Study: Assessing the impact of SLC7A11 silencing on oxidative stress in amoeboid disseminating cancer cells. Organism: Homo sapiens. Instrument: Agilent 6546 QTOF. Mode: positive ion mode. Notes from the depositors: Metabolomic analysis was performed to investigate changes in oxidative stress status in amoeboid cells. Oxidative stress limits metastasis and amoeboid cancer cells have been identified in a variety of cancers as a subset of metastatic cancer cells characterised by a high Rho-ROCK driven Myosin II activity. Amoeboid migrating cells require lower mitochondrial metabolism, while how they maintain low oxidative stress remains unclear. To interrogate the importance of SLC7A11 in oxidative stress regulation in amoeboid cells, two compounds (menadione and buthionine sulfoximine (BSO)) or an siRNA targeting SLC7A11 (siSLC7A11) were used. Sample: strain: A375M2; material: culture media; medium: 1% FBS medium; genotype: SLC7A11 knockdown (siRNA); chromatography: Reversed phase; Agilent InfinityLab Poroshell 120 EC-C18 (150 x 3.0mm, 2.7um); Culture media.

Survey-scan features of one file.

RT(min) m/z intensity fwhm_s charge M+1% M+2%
2.88 184.959 2.9e4 9 - - -
2.88 183.962 2.7e4 9 - - -
2.88 138.972 1.9e4 9 - - -
2.88 109.962 1.1e4 9 - - -
2.88 186.086 9.8e3 14 - - -
2.88 238.918 6.1e3 10 - - -
2.89 185.058 1.4e4 4 - - -
2.89 130.085 1.4e4 5 - - -
2.91 220.873 2.8e4 4 - - -
2.91 204.895 1.9e4 4 - - -
2.91 334.852 1.6e4 3 - - -
2.91 176.883 1.1e4 4 - - -
2.91 136.921 1.0e4 3 - - -
2.91 160.906 1.0e4 3 - - -
2.91 350.831 9.4e3 4 - - -
2.91 188.917 8.5e3 10 - - -
2.91 170.944 6.6e3 11 - - -
2.91 318.874 6.4e3 9 - - -
2.91 147.112 6.1e3 5 - - -
2.93 226.889 1.1e4 4 - - -
2.94 300.833 2.4e4 4 - - -
2.94 368.820 1.9e4 3 - - -
2.94 352.842 1.2e4 4 - - -
2.94 294.876 7.7e3 6 - - -
2.96 306.850 4.4e4 4 - - -
2.96 180.893 6.8e3 4 - - -
2.98 242.915 7.8e3 4 - - -
2.99 264.897 1.6e4 5 - - -
2.99 221.123 1.4e4 4 - - -
2.99 286.879 1.2e4 4 - - -
2.99 354.866 6.8e3 4 - - -
2.99 300.893 6.4e3 4 - - -
2.99 326.867 6.3e3 5 - - -
3.01 226.950 3.0e4 4 - - -
3.01 246.118 1.5e4 4 - - -
3.01 288.920 1.2e4 6 - - -
3.01 604.250 9.8e3 5 - - -
3.01 158.963 6.1e3 4 - - -
3.03 164.928 1.5e4 8 - - -
3.03 216.921 1.4e4 3 - - -
3.03 186.911 1.3e4 4 - - -
3.14 582.270 3.6e4 4 - - -
3.14 600.280 1.4e4 5 - - -
3.16 219.081 3.5e4 4 1 7 -
3.16 216.921 6.3e3 5 - - -
3.18 280.091 2.2e4 4 1 13 -
3.18 221.017 1.1e4 3 - - -
3.18 359.090 7.9e3 4 - - -
3.19 283.068 3.6e4 4 1 12 -
3.19 164.028 2.6e4 4 1 6 -
3.19 104.992 8.9e3 4 - - -
3.21 219.025 9.1e3 24 - - -
3.23 261.086 2.6e4 7 - - -
3.23 175.118 1.2e4 8 1 9 -
3.23 214.005 7.5e3 20 - - -
3.26 383.114 4.2e4 13 1 16 5
3.28 205.067 1.8e4 10 1 9 -
3.31 140.067 1.3e4 6 1 15 -
3.34 685.281 7.7e3 7 1 47 26
3.38 137.070 2.9e4 6 1 12 -
3.38 103.038 1.2e4 6 - - -
3.41 265.110 1.7e4 8 1 20 -
3.41 112.021 1.3e4 6 - - -
3.41 126.036 1.3e4 7 - - -
3.41 102.091 1.1e4 7 - - -
3.41 203.014 8.7e3 7 - - -
3.41 224.084 7.3e3 6 - - -
3.43 113.029 3.8e4 9 1 7 6
3.43 123.081 6.9e3 9 1 17 -
3.44 316.110 8.2e3 9 - - -
3.46 136.047 3.1e4 7 1 5 -
3.46 256.819 8.9e3 18 - - -
3.46 254.822 7.4e3 19 - - -
3.48 164.929 6.8e3 14 - - -
3.49 154.058 2.2e4 4 - - -
3.49 160.096 8.2e3 5 - - -
3.49 164.028 7.1e3 16 - - -
3.51 342.063 1.2e4 6 - - -
3.51 298.099 8.0e3 7 - - -
3.51 244.078 6.9e3 6 - - -
3.53 130.049 1.3e4 7 - - -
3.53 320.080 7.8e3 6 - - -
3.54 471.056 3.7e4 4 1 14 11
3.54 493.038 2.3e4 5 1 27 -
3.54 515.020 1.9e4 5 - - -
3.54 585.113 1.8e4 4 - - -
3.54 298.051 1.6e4 5 1 15 -
3.54 357.248 1.1e4 5 - - -
3.54 352.061 9.2e3 4 - - -
3.54 587.112 7.6e3 4 - - -
3.54 572.979 6.8e3 4 - - -
3.56 264.053 1.0e4 6 - - -
3.56 335.093 7.0e3 6 - - -
3.56 543.130 6.8e3 5 - - -
3.56 133.096 6.4e3 4 - - -
3.58 689.207 1.9e4 6 1 32 -
3.58 123.054 1.3e4 6 - - -
3.58 148.132 1.2e4 4 - - -
3.58 820.288 1.2e4 4 - - -
3.58 798.306 7.3e3 4 - - -
